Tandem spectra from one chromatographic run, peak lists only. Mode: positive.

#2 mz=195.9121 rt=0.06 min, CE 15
- large: 171.7998 136.9285 138.9511 120.9522 131.9005 156.9769 117.9381
- medium: 113.9672 118.9213 138.0688 188.7784 158.1873 165.0712 182.0376 107.0498 190.9565 120.9561

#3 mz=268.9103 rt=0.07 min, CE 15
- large: 149.9391 192.9794 238.9828 149.9092 266.7908 182.9417 198.9259 230.8969 210.8860 150.9173 242.9187
- medium: 145.0883 166.9339 128.0476 132.9026 156.0025 200.9490 216.9467 212.8752 210.8808 247.2486 167.0751 135.0470 149.9046

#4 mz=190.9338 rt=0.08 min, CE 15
- large: 150.9164 132.9049 161.9066
- medium: 135.0451 135.9046 180.0936 178.0815 180.8530 114.9605 134.8994 116.9332 107.0462 140.9657

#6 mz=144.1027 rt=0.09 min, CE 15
- large: 144.1017
- medium: 115.0521

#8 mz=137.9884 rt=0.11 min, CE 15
- large: 131.1709 100.9575 124.8328 126.1156 133.9252 106.9508
- medium: 105.0906

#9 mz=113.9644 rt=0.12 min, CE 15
- large: 110.7132

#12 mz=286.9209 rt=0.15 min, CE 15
- large: 209.8738
- medium: 210.8730 227.8835 204.8576 211.8690 201.9893 192.8708 132.9048
- small: 210.8837 229.8780 212.8747 250.9010 213.8584 245.8899 224.1142 157.1668 265.8935 231.8614 169.2177 212.8657 250.8933 193.1997 221.8841 230.8938 171.8547 128.9870 133.9223 166.9328

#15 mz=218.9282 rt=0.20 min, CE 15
- large: 118.9213 133.9101 136.9299 120.9551 177.0489 141.0100 114.9586
- medium: 136.9232 142.0655 179.0596 152.0279 130.9082 133.9171 132.9023

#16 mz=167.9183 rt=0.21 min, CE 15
- large: 142.4273 112.9548 142.0980 108.7858

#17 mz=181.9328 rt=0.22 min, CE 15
- large: 125.1064 128.0813 127.8864 109.0609 100.9318

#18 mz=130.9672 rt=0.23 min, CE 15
- large: 130.1229

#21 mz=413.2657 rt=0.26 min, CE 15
- large: 291.1956
- medium: 221.8678 238.8740 293.8233 340.2879 189.8721 309.8349 315.9190 311.8300 368.8672 334.9151 339.8245 267.8422 180.0929 248.8335 264.8018 278.0063 376.9453 295.8533 245.0411 274.7343 311.8368 284.8487 291.8293 384.2610 396.7879 352.8206 188.8671

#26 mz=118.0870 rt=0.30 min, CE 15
- large: 111.3524 115.6303 102.9143

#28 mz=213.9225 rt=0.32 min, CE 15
- large: 132.9051 104.9582 169.9118 166.9480 133.9102 156.8935
- medium: 149.9069 126.8981 168.9237 133.9164

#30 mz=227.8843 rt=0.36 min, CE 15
- large: 149.9068
- medium: 133.9095 134.8981 167.9177 150.9115 106.0636 132.9072 126.9547 151.9051 169.9163 130.9119 189.8711 168.9199 186.9300
- small: 150.9174 133.9048 107.0595 148.9394 216.0859 146.9568 150.9070 133.8751 172.9009

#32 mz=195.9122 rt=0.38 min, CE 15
- large: 136.9310 118.9195
- medium: 189.8842 130.8986 150.0943 120.9521 124.0724 112.9800 122.8517 162.1137 154.1908 122.9474 156.8943 156.9655

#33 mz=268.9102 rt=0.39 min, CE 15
- large: 210.8817 173.0818 210.0911 166.9324
- medium: 166.9395 192.8702 151.9232 148.9198 190.8727 120.1440 189.1051 170.8647 204.8266 187.8516 113.9649 133.9140 184.9411 208.8857 150.9134 174.9020 180.9202 200.9272 222.8111 128.9859 157.0851

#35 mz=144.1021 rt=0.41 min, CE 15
- large: 144.1024

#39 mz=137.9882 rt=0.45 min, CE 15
- large: 114.4979 125.0471

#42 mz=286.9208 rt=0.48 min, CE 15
- large: 209.8742
- medium: 227.8820 210.8829 212.8687 250.9010 245.8951 228.1740
- small: 192.8672 212.8817 229.8695 211.8735 138.0553 173.8718 116.9708 155.0175 246.8911 187.0123 184.9476 208.8767 166.9365 229.0980 168.9262 202.8511 209.9390 210.2589

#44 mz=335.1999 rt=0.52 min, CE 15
- large: 155.8854 171.8603 223.7622 129.0998 171.9950 140.9185 215.0488 312.3416 313.7901 126.1155 153.9639 167.8853 327.9163 200.8373 227.8978
- medium: 104.8551 199.8637 199.9565 279.8677 203.8935 310.7613 221.1380 243.8221 138.1792 120.8428 171.7887 197.9027 112.0898

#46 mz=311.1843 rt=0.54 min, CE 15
- large: 212.8886 187.9407 250.9115 191.8891 228.8840 242.9015
- medium: 178.0870 201.8782 206.9149 226.8963 234.9033 183.9560 195.9017 229.9150 141.9214 211.8685 230.9980 229.9612 212.8519 158.9314 189.9113 211.1217 280.8476 220.7765 184.1928 262.8990 180.8763 202.8992

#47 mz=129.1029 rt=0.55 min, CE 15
- large: 112.9243
- medium: 120.9808

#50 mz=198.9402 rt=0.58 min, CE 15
- large: 118.9760 158.9271 140.9140
- medium: 138.9581 108.9632 186.0400 145.9622 144.8654 146.9329 120.0806 129.8289 149.0623 170.9418 102.9544 159.1070 150.9490 184.9096 116.9332 111.8909 156.1423 102.9416 119.9688 165.0888 118.9874 187.0564

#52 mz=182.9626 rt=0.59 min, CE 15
- large: 142.9511 146.0440 155.1553

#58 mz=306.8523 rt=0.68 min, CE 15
- large: 180.9033 186.9109
- medium: 266.1202 173.0285 116.0479 162.9964 226.0116 202.8841 164.0269 186.9168 163.0007 202.8896 159.0520 180.8923 164.9267 189.0255 146.9053 299.3374 167.1168 238.0398 189.0029 209.1175 164.9182 158.0312 145.0792 120.0010 288.8607 132.9869

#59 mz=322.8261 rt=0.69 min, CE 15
- large: 176.0429 233.0896 142.9501 140.0715 267.1054 207.0484 253.9586
- medium: 184.0927 171.1449 200.0393 206.0306 235.0260 154.0598 197.0948 136.0523 146.0251 193.9748 269.0840 204.8872 204.8810 115.1400 134.0226 135.9775 193.0157

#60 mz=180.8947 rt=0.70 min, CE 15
- large: 142.0894

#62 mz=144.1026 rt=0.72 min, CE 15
- large: 144.1025
- small: 102.0555

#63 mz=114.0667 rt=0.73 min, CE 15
- large: 114.0670
- small: 100.1777

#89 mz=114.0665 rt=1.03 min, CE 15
- large: 114.0652

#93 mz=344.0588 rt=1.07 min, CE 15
- large: 152.0581
- medium: 135.0318 215.0147 344.0585 137.9620 152.0530 152.0345 135.0278 136.9338 214.0845 148.8665 275.9010 326.0788 109.0794 131.0811 156.0687 241.0681
- small: 190.8495 140.0023 284.0318 147.9840 136.0604 298.0579 170.9869 158.0916 171.0181 111.9603 122.0608

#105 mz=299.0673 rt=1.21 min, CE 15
- large: 112.0865 168.1131
- medium: 186.0217 136.9944 129.1012 186.0789 177.0111 136.0619 120.9538 192.0466 154.0176 188.9069 153.0407 186.9548 225.0926 107.0639 209.0690 148.0753 130.0861 161.1149 121.9892 137.9989 165.9697 170.1000 150.1051 155.0972 202.1560 247.0409

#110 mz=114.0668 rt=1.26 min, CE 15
- large: 114.0675
- medium: 109.1954 102.7506 107.8387

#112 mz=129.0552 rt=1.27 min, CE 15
- large: 129.0576 129.0536 114.0336
- medium: 115.0593

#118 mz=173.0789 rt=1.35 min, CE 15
- large: 110.0629 130.0679 133.0764 133.0485 146.0600 133.9830 131.0721 112.0239 136.9336
- medium: 104.0531 108.0566 128.0496 128.1063

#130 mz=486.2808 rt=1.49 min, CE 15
- large: 129.1039 486.2816 480.2750
- medium: 114.0640 419.9013 266.1628 468.9364 447.7218 466.0426 311.0580 254.1191 481.4973 269.0085 186.1221 221.0002 247.1202 151.0851 181.9932 411.0517 339.2324 337.9697 372.6968 385.7110 390.0798 155.0850 284.1729 292.1481 337.1573

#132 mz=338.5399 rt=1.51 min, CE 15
- large: 110.0718 179.0948 139.0969 112.0897 115.0874 276.1709
- medium: 148.1163 160.9955 152.9892 163.9216 192.1089 179.7945 153.9114 182.0322 225.1753 184.1489 138.1317 218.1301 181.0713 187.1101 262.1949 177.1028 194.1959 269.1224 129.1028 197.1053 239.0884 123.0541

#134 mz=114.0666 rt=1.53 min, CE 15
- large: 114.0676
- medium: 112.2332 100.2362

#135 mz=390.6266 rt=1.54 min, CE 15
- large: 129.1032 110.0712 175.1213 130.1000
- medium: 180.0773 197.1026 112.0868 111.0138 215.9953 359.0858 278.1246 280.8424 289.1784 376.2108 191.0797 366.7211 175.1028 192.0849 304.0975 127.0105 191.0958 198.0258 277.1359 127.0881 332.1870 243.9757 151.0866 325.1713

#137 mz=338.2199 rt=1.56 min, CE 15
- large: 129.1008 148.9258 124.0874 122.0379 130.0967
- medium: 124.0501 210.1606 250.0298 169.1094 221.9816 166.0702 272.1980 153.0009 271.0124 164.1163 120.0834 123.9624 151.9906 285.6836 109.0295 252.1333 294.1553 300.0786 304.8069 114.9472 220.9956 225.1699 297.0869

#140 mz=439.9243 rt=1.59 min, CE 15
- large: 110.0713 129.1036
- medium: 226.1548 176.1177 266.1638 205.1319 156.0767 225.1010
- small: 199.1810 111.0747 231.1251 433.7278 425.2180 221.0026 284.1719 155.0925 150.0690 275.1231 177.1199 207.0859 214.1088 167.0551 349.7852 427.1943 150.1026 330.1376 248.1492 246.1679

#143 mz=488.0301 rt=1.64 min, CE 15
- large: 488.0279 129.1027 393.2609
- medium: 198.1089 177.0548 153.1136 187.1253 234.9891 132.0399 226.1563 260.1480 365.7229 338.2029 157.1094 226.1342 251.1486 377.2220 121.0297 336.7215 482.2700 156.0755 327.1543 430.9156 223.0564 433.9105 477.9453 263.1026 225.1777

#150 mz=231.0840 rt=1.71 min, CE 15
- large: 231.0835
- small: 173.0801 115.0557 170.0572 130.0644 114.0388 173.0685 154.0670 130.0137 140.0520 147.0656 225.1056 128.0643 132.0673 192.8532 105.0562 155.0710 117.0579 142.9883 150.9175 185.0824 175.0481 143.0658 205.1032 171.9765 102.0340 135.0829 158.0836

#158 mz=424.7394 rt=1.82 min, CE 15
- large: 424.7421 375.2075 375.7043
- medium: 275.1488 110.0723 117.0336 129.1029 136.0754 145.0285 112.0887 366.6917 302.1620 320.1713 120.0804 177.0544 250.0765 292.1794 344.2096 248.0903 303.1484 160.9920 276.1545 319.1846 324.6823 316.1660 325.1833 353.1969 219.1341

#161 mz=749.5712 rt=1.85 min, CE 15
- large: 647.8537 730.0065 694.2056 543.3411 559.3096 749.5720 129.1049 725.3404 594.5872 721.2177
- medium: 678.3622 738.9834 745.0685 680.8101 110.0701 567.3168 365.0173 639.9539 726.8607 608.8591 594.8132 413.1609 634.6605 515.0293 534.9716 378.0899 733.0085 483.7541

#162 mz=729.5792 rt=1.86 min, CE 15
- large: 129.1018 553.6381 637.0051 638.5532 664.0472 609.2870 226.1224 713.4116 252.1115 292.1674 619.6530 621.7874 646.8265 552.2979
- medium: 631.2898 729.5728 262.1655 701.8117 136.0755 662.8262 692.1717 110.0714 159.0779 577.4471 529.9745 718.0974 608.3220 543.6335

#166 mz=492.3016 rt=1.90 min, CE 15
- large: 129.1021 456.2934 110.0713 120.0804
- medium: 483.7985 483.2952 483.7863 136.0755 299.1725 348.1559 240.1395 492.3070 141.1022 175.1171 484.2902 223.1541 481.4973 492.2953 175.1210 119.0476 136.0804 112.0896 181.1007 231.1268 169.0613 178.1369 427.2139 489.2348

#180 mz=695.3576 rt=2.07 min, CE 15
- large: 217.1150 660.0778 385.2055
- medium: 129.1021 551.7078 631.7297 171.1156 410.2375 540.3589 268.1699 586.5147 549.9666 365.6931 430.2173 565.3002 590.0312 481.2648 171.1112 143.1181 573.3257 120.0820 615.9239 691.3107 601.3397 608.8820 622.3247 659.6064 671.6195

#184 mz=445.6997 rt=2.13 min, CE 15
- large: 389.1808 269.1241 129.1035 120.0805 251.0943 143.0867 164.1063 148.9911 177.0614 223.0620
- medium: 142.0660 238.0790 317.1058 177.0564 174.1032 258.1002 431.1830 112.0930 143.0714 393.1814 272.1350 240.1337 338.2265 166.0488 403.0933 438.2365 147.1174 278.0878

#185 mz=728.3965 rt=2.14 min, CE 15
- large: 672.0638 360.1098 643.0914 536.1356 322.8945 557.3699 120.0811 641.3185 553.7241
- medium: 432.2450 644.3115 641.8558 618.7245 673.6412 132.0836 215.1389 676.3057 722.6238 601.2407 557.3805 218.0467 218.9694 488.7671 545.3137 557.2778 572.7758 658.8273 339.2158

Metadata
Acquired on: Waters SYNAPT G2-S
